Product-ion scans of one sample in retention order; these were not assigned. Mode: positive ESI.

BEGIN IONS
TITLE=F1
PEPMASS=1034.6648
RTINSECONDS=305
101.0780 13
128.0770 9
136.0738 5
159.0765 5
228.1323 6
245.1178 12
246.1144 5
256.1284 67
257.1296 18
282.1821 8
310.2228 10
355.1943 53
356.2002 12
367.2653 6
369.2119 58
370.2083 12
381.2510 12
395.2686 18
409.2784 7
454.2113 5
454.2673 97
455.2664 39
456.2761 6
468.2803 63
469.2848 27
477.3181 5
482.3388 18
483.3358 10
496.3438 17
497.3430 19
539.3168 100
540.3115 42
541.3123 11
553.3325 69
554.3258 28
934.5609 5
END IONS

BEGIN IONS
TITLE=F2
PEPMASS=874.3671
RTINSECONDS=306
142.0868 3
148.0861 3
175.1180 3
185.0912 5
185.1363 4
203.0701 7
211.1491 10
215.1722 13
217.1285 11
218.1255 4
221.0813 46
222.0847 12
235.1403 7
245.0876 6
245.1165 28
246.1247 5
256.1295 13
257.1156 5
263.1274 41
268.0980 100
269.0984 22
270.1421 6
271.1297 4
279.0626 3
281.1373 20
296.0918 13
296.1952 6
314.1037 14
355.1942 15
424.2206 4
440.2564 3
509.3115 3
543.2570 8
627.4346 4
653.3742 4
669.3354 3
END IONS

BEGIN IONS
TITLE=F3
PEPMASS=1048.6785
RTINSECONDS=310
211.1435 5
256.1286 25
257.1345 8
270.1466 46
271.1442 5
324.2280 9
327.2014 6
341.2180 4
355.1980 40
356.1984 7
369.2116 48
370.2143 12
381.2474 8
383.2280 23
384.2319 4
395.2618 14
409.2780 12
412.2500 7
426.2686 4
454.2650 72
455.2710 13
468.2808 81
469.2813 21
482.2978 37
483.3019 11
496.3453 24
497.3474 6
539.3187 90
540.3172 27
541.3182 5
553.3321 100
554.3358 23
555.3289 9
567.3471 44
568.3489 14
947.5958 7
END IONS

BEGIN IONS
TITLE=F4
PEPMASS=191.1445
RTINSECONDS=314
103.0581 7
104.0612 3
105.0711 5
107.0234 2
107.0545 100
108.0576 25
109.0565 1
115.0564 2
120.0643 2
121.0682 37
122.0738 4
127.0592 2
128.0613 5
129.0768 2
130.0791 2
131.0528 3
131.0901 3
132.0605 16
132.0980 2
133.0329 2
133.0647 11
135.0830 12
136.0893 2
143.0898 3
145.0683 7
146.0753 13
147.0821 3
148.0793 2
149.0974 2
151.1149 2
159.0812 4
161.0981 11
162.1047 3
169.0839 1
175.1022 2
END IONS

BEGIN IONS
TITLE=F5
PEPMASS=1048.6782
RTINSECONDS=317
183.1527 3
211.1445 3
256.1288 28
257.1306 5
270.1450 3
271.1264 2
324.2261 9
355.1999 4
356.1827 5
369.2121 46
370.2092 12
384.2090 6
395.2634 14
396.2638 3
409.2818 3
454.2648 6
455.2514 9
468.2819 73
469.2785 19
470.2822 6
482.3302 3
483.2830 7
484.2802 3
494.3345 5
496.3477 19
497.3528 6
539.3142 14
540.3080 10
541.3022 3
553.3334 100
554.3321 31
555.3340 6
568.3337 10
569.3380 3
583.2476 2
948.5904 3
END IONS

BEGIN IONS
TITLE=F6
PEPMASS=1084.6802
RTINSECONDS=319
138.0567 2
219.1366 2
245.0874 2
256.1295 2
263.1299 6
264.1272 3
277.2234 2
281.1379 3
324.2249 2
357.1481 3
367.2107 3
383.2466 2
455.1911 3
462.2045 3
468.2705 5
469.2572 2
469.2839 3
483.2907 2
484.3102 2
495.3388 2
549.3270 3
553.3351 5
554.3253 3
557.2767 5
561.2651 2
583.2369 3
605.2332 2
631.3113 2
644.0186 2
710.3759 2
952.5363 2
983.5799 4
1068.6373 3
1069.6439 3
1082.6600 64
1084.6740 100
END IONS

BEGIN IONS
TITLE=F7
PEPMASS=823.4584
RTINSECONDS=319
102.0603 2
119.0530 2
128.0752 10
147.0462 25
148.0498 3
167.0905 1
185.0940 3
215.1389 2
221.0877 2
243.1351 2
256.1305 4
257.1135 100
258.1179 14
259.1168 2
266.1489 4
270.1454 5
271.1312 6
284.1594 14
285.1657 3
287.0533 1
328.1823 3
335.2194 2
341.2209 3
342.2032 19
343.2047 4
355.2001 2
369.2104 19
370.1969 96
371.2000 17
372.2031 3
384.2160 2
454.2657 2
455.2493 54
456.2517 12
457.2545 1
497.2844 2
END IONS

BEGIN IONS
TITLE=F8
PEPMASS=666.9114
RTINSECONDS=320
102.0602 4
102.0972 4
128.0748 7
167.0826 3
183.1512 5
185.0941 7
211.1475 11
256.1296 5
257.1133 100
258.1173 12
266.1501 10
271.1298 13
272.1317 3
284.1602 33
285.1635 5
310.2120 2
324.2278 27
325.2278 7
341.2202 6
342.2013 18
343.2040 2
369.2125 64
370.1974 80
371.1990 17
381.2849 2
384.2126 8
395.2657 3
409.2804 34
410.2836 9
454.2669 3
455.2492 47
456.2515 12
457.2543 3
466.2654 3
469.2658 6
579.3463 4
END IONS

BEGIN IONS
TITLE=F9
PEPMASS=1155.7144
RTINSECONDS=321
121.0432 1
201.1575 1
245.0945 2
256.1273 1
263.1361 1
281.1318 1
281.1522 1
287.1609 1
316.2922 1
324.2225 1
326.1040 1
335.1835 1
349.1945 1
358.2163 1
369.2105 1
371.1751 1
409.3109 1
416.1709 1
468.2823 2
469.2798 2
494.7854 1
525.3011 2
539.3256 2
553.3387 3
554.3232 1
567.3468 2
583.2807 1
595.0951 1
602.3485 2
622.0279 1
663.3599 1
663.4172 1
681.2659 1
696.2910 1
1153.7014 1
1155.7144 100
END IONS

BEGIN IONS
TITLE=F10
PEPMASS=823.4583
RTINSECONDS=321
102.0590 5
128.0729 15
142.0901 5
147.0471 33
148.0553 5
167.0840 3
215.1390 5
256.1266 14
257.1137 100
258.1158 15
259.1202 4
263.1288 4
266.1501 4
270.1434 17
271.1273 10
284.1605 17
287.0543 5
328.1855 3
335.2151 6
341.2228 3
342.2036 15
343.2050 6
355.1951 4
369.2129 30
370.1974 89
371.2000 20
372.1710 4
372.2054 4
384.2141 5
437.1906 16
438.1977 10
439.2134 3
454.2645 13
455.2480 53
456.2487 15
457.2437 4
END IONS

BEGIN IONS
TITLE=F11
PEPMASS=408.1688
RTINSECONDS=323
95.0546 2
103.0100 1
121.0336 25
122.0374 2
139.0278 1
149.0626 100
150.0659 8
167.0734 10
183.1501 1
195.1009 5
205.0171 3
217.0836 6
223.0280 2
225.0804 1
227.0612 3
231.0227 1
235.0961 2
241.0387 6
259.0486 46
260.0515 2
261.0497 2
269.0704 4
270.0731 1
277.0572 2
279.0914 4
287.0799 19
288.0809 3
297.0996 7
305.0840 1
313.0881 2
315.1104 46
316.1144 4
317.1108 2
333.1215 2
END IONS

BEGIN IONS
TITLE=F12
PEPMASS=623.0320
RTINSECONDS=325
211.1467 5
269.9376 4
287.9468 4
289.9439 6
291.9378 4
324.2281 7
329.9571 4
331.9522 11
333.9477 4
351.9599 8
353.9538 4
393.9691 22
395.9662 4
413.9750 14
415.9717 15
455.9873 15
457.9825 6
475.9926 22
477.9887 37
478.9821 5
540.0063 100
541.0078 12
558.0172 34
559.0219 4
623.0317 99
END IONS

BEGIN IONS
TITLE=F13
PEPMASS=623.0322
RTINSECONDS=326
211.1455 6
269.9367 5
287.9471 4
289.9441 7
290.9268 4
291.9399 4
324.2263 6
329.9586 4
331.9523 11
333.9500 4
349.9633 3
351.9598 9
352.9437 3
353.9557 5
373.9626 4
393.9684 20
395.9662 5
411.9790 3
413.9752 15
415.9707 14
455.9858 19
457.9831 7
475.9920 22
477.9883 37
478.9890 5
540.0049 100
541.0068 13
558.0154 33
559.0214 4
623.0309 94
END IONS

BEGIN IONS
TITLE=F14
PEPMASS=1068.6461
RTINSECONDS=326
185.0953 2
203.0722 2
245.1241 2
256.1286 2
263.1216 2
270.1565 2
355.1984 2
357.1834 2
369.2104 5
370.1866 2
370.2169 3
371.2078 2
384.2101 4
385.2184 3
396.2610 2
440.2544 3
468.2795 4
469.2734 8
470.2889 3
482.3012 4
483.2881 6
484.2917 2
485.3114 2
497.3400 3
540.3200 2
553.3330 8
554.3392 4
555.3275 3
567.3469 4
568.3475 5
569.3327 5
570.3492 2
625.3308 3
781.4263 3
850.4526 2
1068.6504 100
END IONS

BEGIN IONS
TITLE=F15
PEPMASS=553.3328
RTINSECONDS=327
100.0834 5
101.0764 3
102.0785 3
114.0980 4
128.0730 13
149.0703 4
152.0820 5
169.1003 3
171.0814 4
184.0801 5
203.0721 3
211.1421 4
214.1550 6
229.1356 3
240.1036 7
242.1494 7
243.1517 3
245.1212 3
256.1284 100
257.1203 17
258.1163 4
259.0955 5
270.1426 29
271.1259 6
341.2256 3
355.1972 5
364.2122 3
369.2105 24
370.2007 11
395.1929 5
468.2751 9
509.2556 3
519.3303 3
532.3317 4
550.8250 5
551.3142 4
END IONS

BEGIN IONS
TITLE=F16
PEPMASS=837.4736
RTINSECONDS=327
102.0608 6
114.0960 3
142.0901 12
167.0853 2
185.0950 4
215.1432 3
242.1178 2
243.1331 2
256.1308 7
256.1643 2
257.1140 6
266.1491 4
270.1458 4
271.1294 100
272.1315 13
273.1340 2
284.1627 11
296.1977 3
327.1642 2
328.1861 4
341.2200 2
355.1943 2
356.2174 12
357.2211 2
369.2124 16
370.1962 8
383.2296 6
384.2126 84
385.2164 20
386.2169 2
412.2166 2
455.2505 4
469.2655 48
470.2705 13
471.2695 3
612.4083 2
END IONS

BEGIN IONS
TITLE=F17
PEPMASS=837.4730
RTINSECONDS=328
102.0607 6
142.0896 8
185.0949 4
215.1418 3
243.1335 2
256.1292 3
257.1157 8
266.1469 3
270.1437 10
271.1294 100
272.1301 16
273.1330 3
284.1594 12
285.1656 3
296.1967 3
298.1783 2
328.1860 5
341.2186 3
342.2054 2
356.2172 14
357.2145 3
369.2152 13
370.2018 6
371.2009 2
381.2458 2
383.2288 7
384.2124 79
385.2158 12
386.2188 3
412.2244 2
440.2580 2
455.2546 3
468.2822 3
469.2644 45
470.2664 14
471.2708 3
END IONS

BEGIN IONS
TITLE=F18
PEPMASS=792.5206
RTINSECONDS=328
114.1322 2
116.0734 1
184.0768 1
185.0899 1
201.1363 1
201.1625 3
211.1465 2
215.1764 1
242.1139 1
243.1170 2
256.1292 8
257.1115 2
263.1377 1
271.1341 2
281.1429 1
284.1529 1
310.2148 1
324.2289 2
341.1805 2
353.2141 1
355.1962 5
356.1828 3
369.2094 2
370.1987 2
383.2306 1
405.2512 1
409.2740 2
426.2349 1
437.1927 1
440.2473 2
441.2273 2
443.2794 1
490.2823 1
692.4304 3
790.5070 4
792.5214 100
END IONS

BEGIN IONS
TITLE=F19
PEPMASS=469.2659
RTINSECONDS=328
98.9865 2
102.0594 6
104.1108 14
105.1149 2
113.0681 2
114.0966 12
119.0917 2
125.0064 3
130.0539 4
142.0895 21
163.0205 2
163.1533 2
170.1398 2
171.0789 2
173.0977 3
183.1162 4
184.0760 100
185.0793 4
187.0740 4
189.1693 3
191.1186 6
197.1291 3
201.1641 4
206.1565 2
208.0744 3
211.1428 4
227.1451 3
229.1937 2
246.1696 2
263.1305 2
270.1552 2
271.1263 25
272.1415 2
352.1630 2
352.1945 2
450.2957 4
END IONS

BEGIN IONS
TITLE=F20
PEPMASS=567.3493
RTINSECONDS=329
101.0761 16
114.0955 10
128.0733 2
142.0906 20
143.0919 3
169.0985 10
169.1354 3
173.1331 6
183.1510 9
184.0742 3
187.1463 3
197.1293 6
201.1604 6
211.1454 9
214.1561 7
228.1327 3
242.1513 8
256.1296 6
270.1447 100
271.1464 17
272.1475 2
282.1800 17
283.1877 3
310.2112 7
323.2064 3
324.2267 9
341.2182 4
355.1997 3
355.2327 4
367.2312 3
369.2110 7
383.2287 21
384.2291 4
409.2803 3
468.2759 3
482.2902 3
END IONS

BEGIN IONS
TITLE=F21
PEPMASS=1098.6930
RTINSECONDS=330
184.0798 1
211.1454 1
240.0949 1
245.1289 1
300.2862 1
318.3008 3
319.3027 1
426.2373 1
455.2543 1
469.2649 1
482.2978 1
483.2842 1
554.3208 1
557.8185 1
567.3441 1
568.3578 1
596.3522 1
997.6161 1
1082.6748 1
1083.6449 1
1084.6754 1
1096.5354 1
1096.5825 1
1096.6755 12
1098.6904 100
END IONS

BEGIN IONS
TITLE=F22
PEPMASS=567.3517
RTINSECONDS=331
101.0765 12
114.0966 8
142.0896 17
169.0997 10
169.1347 13
173.1290 21
183.1492 10
184.1563 5
197.1286 31
201.1616 8
211.1453 29
214.1536 7
215.1754 10
227.1050 4
228.1338 4
242.1505 7
256.1282 7
268.2267 10
270.1441 100
271.1422 17
282.1797 9
283.1844 4
310.2117 23
311.2170 4
324.2316 13
327.2015 5
341.2195 5
367.2361 6
369.2107 19
370.2155 5
383.2271 14
384.2245 8
395.2665 7
409.2783 5
468.2775 5
482.3007 7
END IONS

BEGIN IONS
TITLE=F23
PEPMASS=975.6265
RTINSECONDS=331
101.0757 2
142.0903 4
211.1477 7
213.1622 2
242.1499 4
256.1264 3
257.1304 2
270.1450 77
271.1458 13
298.2026 3
300.2910 2
318.2984 12
319.3000 4
324.2273 12
341.2191 5
342.2057 2
355.2358 4
369.2142 7
371.1935 3
381.2770 2
383.2261 86
384.2279 24
409.2789 15
410.2838 3
426.2652 6
427.2700 2
455.2439 3
468.2839 4
482.2958 100
483.2956 24
484.2904 6
485.2644 2
567.3480 76
568.3551 23
569.3401 8
777.4918 3
END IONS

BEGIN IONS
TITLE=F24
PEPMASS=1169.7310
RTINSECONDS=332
318.3024 3
319.3024 1
369.2067 1
370.2095 1
440.2541 1
454.2598 1
468.2751 1
469.2722 1
553.3404 2
554.3293 1
555.3250 1
568.3523 1
593.3562 1
595.4166 1
1167.7203 1
1169.7317 100
END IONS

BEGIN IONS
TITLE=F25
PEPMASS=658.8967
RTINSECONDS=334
102.0611 7
128.0750 9
153.1048 9
169.0995 6
183.1503 9
185.0940 3
211.1456 22
230.0959 9
256.1293 3
257.1133 100
258.1157 14
266.1508 6
268.1653 27
269.1663 4
270.1430 4
271.1290 16
284.1607 18
324.2267 30
325.2263 8
342.2019 16
343.2043 4
353.2176 39
354.2205 7
369.2115 30
370.1964 84
371.1990 16
384.2097 8
395.2633 6
409.2800 19
410.2828 6
455.2492 56
456.2536 16
457.2533 3
469.2638 6
494.3330 8
607.3829 4
END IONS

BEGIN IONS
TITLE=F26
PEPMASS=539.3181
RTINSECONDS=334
101.0761 14
102.0795 2
114.0598 13
114.0953 3
128.0734 3
131.0847 4
142.0898 5
183.1495 11
184.1539 2
185.1664 2
196.1450 2
197.1297 4
211.1448 13
212.1496 2
214.1192 10
214.1567 10
242.1140 100
243.1169 9
256.1306 11
257.1230 2
270.1452 17
271.1324 4
310.1776 2
324.2255 7
327.2034 7
328.1985 2
341.2145 3
342.2167 2
355.1977 23
356.2006 5
383.2291 6
384.2347 2
426.2734 2
454.2633 4
481.2337 2
482.2994 3
END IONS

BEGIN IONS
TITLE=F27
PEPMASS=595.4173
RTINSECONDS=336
101.0771 9
128.0740 7
142.0907 5
169.1362 29
183.1508 29
185.1320 4
197.1294 88
198.1328 9
201.1609 39
202.1610 4
211.1458 47
212.1469 4
215.1777 28
216.1793 5
227.1393 7
241.1191 5
255.1689 5
256.1281 19
258.1470 8
270.1444 23
271.1294 13
310.2118 100
311.2143 20
324.2268 40
325.2314 9
337.2767 4
340.2247 8
367.2713 6
368.2535 5
383.2228 8
384.2142 6
395.2654 36
396.2699 6
409.2812 16
410.2858 5
484.2748 12
END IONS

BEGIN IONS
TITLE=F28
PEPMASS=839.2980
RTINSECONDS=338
241.0085 5
256.0317 1
271.1295 3
293.0950 1
337.1518 17
338.1544 3
363.0812 3
383.1388 2
384.1460 3
384.2117 3
431.1424 100
432.1454 23
433.1408 9
434.1425 1
469.2644 2
END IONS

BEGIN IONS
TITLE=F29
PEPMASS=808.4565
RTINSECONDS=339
101.0781 2
128.0749 4
142.0880 2
228.1336 3
242.1133 8
256.1295 100
257.1177 17
258.1147 4
266.1490 2
268.1653 5
270.1438 3
271.1296 10
272.1301 2
284.1618 6
313.1863 3
327.2038 6
328.1915 3
341.2147 2
353.2175 4
355.1960 86
356.1955 18
357.1860 2
369.2110 17
370.1986 18
371.1984 4
384.2098 5
398.2409 3
399.1375 2
440.2497 48
441.2464 10
442.2336 2
454.2679 5
455.2534 9
456.2518 4
469.2628 3
806.5446 2
END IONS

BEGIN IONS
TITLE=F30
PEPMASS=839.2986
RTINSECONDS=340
142.0902 14
185.0947 8
211.1451 8
221.0817 10
228.1336 5
242.1149 7
245.1184 18
256.1301 23
257.1224 6
263.1276 19
270.1466 34
271.1296 100
272.1303 21
281.1407 14
284.1605 13
296.1958 24
328.1908 5
337.1512 16
341.1808 24
355.1966 13
356.2119 12
369.2121 14
370.2071 7
381.2512 11
383.2300 21
384.2129 79
385.2180 18
426.2347 23
431.1422 82
432.1420 21
433.1403 12
440.2484 9
468.2838 11
469.2638 46
470.2679 18
639.3399 6
END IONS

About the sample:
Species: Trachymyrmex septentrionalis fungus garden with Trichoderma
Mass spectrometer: impact
Preparation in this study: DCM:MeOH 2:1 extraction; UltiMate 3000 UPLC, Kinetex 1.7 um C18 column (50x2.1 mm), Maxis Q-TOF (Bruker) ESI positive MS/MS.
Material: fungus garden
Extract: dichloromethane-methanol 2:1
Treatment: Trichoderma sp. JKS1884
Dataset: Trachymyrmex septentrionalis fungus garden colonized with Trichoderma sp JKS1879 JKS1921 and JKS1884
